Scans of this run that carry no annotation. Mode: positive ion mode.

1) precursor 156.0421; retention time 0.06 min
MAJOR (> 15 %): 156.0422 113.9640 131.9744 72.9379 74.0972. MINOR (≤ 15 %): 90.9481 130.0630 108.9589 115.9643 132.9764 132.9591 103.0855.

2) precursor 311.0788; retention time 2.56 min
MAJOR (> 15 %): 311.0793. MINOR (≤ 15 %): 84.0814 86.0970 70.0659 72.0814 265.1557 120.8520 56.9654.

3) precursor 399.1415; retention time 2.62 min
MAJOR (> 15 %): 399.1419. MINOR (≤ 15 %): 86.0970 70.0661 110.0718 72.0813 342.1365 141.1432 68.9968 91.0213 117.9001.

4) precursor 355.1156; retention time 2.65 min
MAJOR (> 15 %): 355.1143 196.1447. MINOR (≤ 15 %): 70.0661 86.0967 84.0814 189.7862 90.0491.

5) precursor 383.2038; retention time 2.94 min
MAJOR (> 15 %): 383.2054. MINOR (≤ 15 %): 110.0719 180.1013 120.0813 84.0811 70.0660 72.0815 342.1873 162.9964 55.0830 182.1147 53.0129 59.9351.

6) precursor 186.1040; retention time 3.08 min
MAJOR (> 15 %): 186.1040 162.0550 86.0971. MINOR (≤ 15 %): 70.0659 143.0861 84.9600 163.1151 81.0703 138.0555 116.0498 168.1388 56.9656 126.0913 97.0291.

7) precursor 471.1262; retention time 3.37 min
MAJOR (> 15 %): 471.1265 309.0738 185.0424 351.0660. MINOR (≤ 15 %): 345.1436 70.0658 346.1468 86.0969 453.3130 180.1026 401.2311 151.9173 224.1597 59.0083.

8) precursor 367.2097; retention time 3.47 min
MAJOR (> 15 %): 367.2092. MINOR (≤ 15 %): 349.2003 119.0855 159.0808 285.1862 303.1961.

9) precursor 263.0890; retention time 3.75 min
MAJOR (> 15 %): 263.0893 232.1221. MINOR (≤ 15 %): 245.1538 203.1066 216.1834 223.1165 121.1014 81.0705 95.0861 217.1590 105.0705 135.1171 83.0859 214.1126.

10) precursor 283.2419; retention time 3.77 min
MAJOR (> 15 %): 283.2417 135.1173 81.0706 161.1327 109.1017 95.0862 159.1174 173.1318 237.1644. MINOR (≤ 15 %): 147.1170 93.0705 119.0860 187.1487 121.1018.

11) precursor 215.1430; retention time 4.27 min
MAJOR (> 15 %): 215.1432 56.9656 145.1011. MINOR (≤ 15 %): 159.1170 157.0262 197.1326 95.0859 105.0702 187.1489 187.1132 173.1322 159.0807 119.0863 131.0855.

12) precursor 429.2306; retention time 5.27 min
MAJOR (> 15 %): 429.2252. MINOR (≤ 15 %): 75.0271 107.0857 95.0859 121.1010 411.3285 147.1169 159.1165 109.1016 81.0704 93.0702 161.1322 119.0855 213.1633.

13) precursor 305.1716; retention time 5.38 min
MAJOR (> 15 %): 305.1728 180.1020. MINOR (≤ 15 %): 95.0859 121.1009.

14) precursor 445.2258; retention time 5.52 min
MAJOR (> 15 %): 427.3223 149.0970 95.0861 159.1167 255.2110 75.0271 421.0059 445.2314 81.0705 109.1017 133.1010 337.8285 88.8692 55.9793.

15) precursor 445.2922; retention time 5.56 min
MAJOR (> 15 %): 445.2901. MINOR (≤ 15 %): 149.0962 159.1170 95.0858 409.3117 147.1174 173.1326 195.8534 195.0368 81.0705 177.7988 188.8952.

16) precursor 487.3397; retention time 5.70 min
MAJOR (> 15 %): 487.3438. MINOR (≤ 15 %): 415.4655 95.0866 124.0140 193.8186.

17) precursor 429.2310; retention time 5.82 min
MAJOR (> 15 %): 429.2331 151.0756 149.0963 95.0860 159.1175 69.0707 247.9732 167.7946. MINOR (≤ 15 %): 121.1016 109.1016 113.8820 242.9233 60.0101.

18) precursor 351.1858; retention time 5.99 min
MAJOR (> 15 %): 351.1834. MINOR (≤ 15 %): 333.1735 189.0444 79.9010.

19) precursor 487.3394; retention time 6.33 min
MAJOR (> 15 %): 82.9457 343.7382 189.0531.

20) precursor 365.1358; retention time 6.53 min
MAJOR (> 15 %): 365.1365. MINOR (≤ 15 %): 105.9307.

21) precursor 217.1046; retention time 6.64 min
MAJOR (> 15 %): 217.1043. MINOR (≤ 15 %): 80.9487 157.0264 147.1172.

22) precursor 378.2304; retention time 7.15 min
MAJOR (> 15 %): 355.2155 337.2041 373.2260. MINOR (≤ 15 %): 356.2217.

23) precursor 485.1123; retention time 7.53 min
MAJOR (> 15 %): 485.1131. MINOR (≤ 15 %): 191.1544 146.1656 168.9655 296.2160.

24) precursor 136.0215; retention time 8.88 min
MAJOR (> 15 %): 136.0217. MINOR (≤ 15 %): 109.0764 107.0860 81.9433 95.0607 93.0707 96.0808 70.9533.

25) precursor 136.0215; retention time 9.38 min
MAJOR (> 15 %): 136.0217. MINOR (≤ 15 %): 68.8824.

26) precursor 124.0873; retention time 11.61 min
MAJOR (> 15 %): 124.0873. MINOR (≤ 15 %): 107.0608.

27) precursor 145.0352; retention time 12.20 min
MAJOR (> 15 %): 122.0196 84.9603. MINOR (≤ 15 %): 121.9665 97.0082 145.0352 102.9709 104.0089.

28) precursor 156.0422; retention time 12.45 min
MAJOR (> 15 %): 156.0423 113.9641 72.9379 131.9744 90.9483. MINOR (≤ 15 %): 74.0970 130.0631 115.9643 108.9586 114.9664 132.9768 73.9384 133.9755 53.9399.

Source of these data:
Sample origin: Rattus norvegicus
Mass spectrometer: Q Exactive
Run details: material: feces; treatment: control diet; extract: methanol-water methanol-water (1:1); strain: Sprague Dawley; time: time point 2; method: C18 reverse phase, positive mode, Q Exactive; latitude and longitude as deposited: 42.06 N, 87.67 W
Data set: ONR Primary - Stool and Plasma
MassIVE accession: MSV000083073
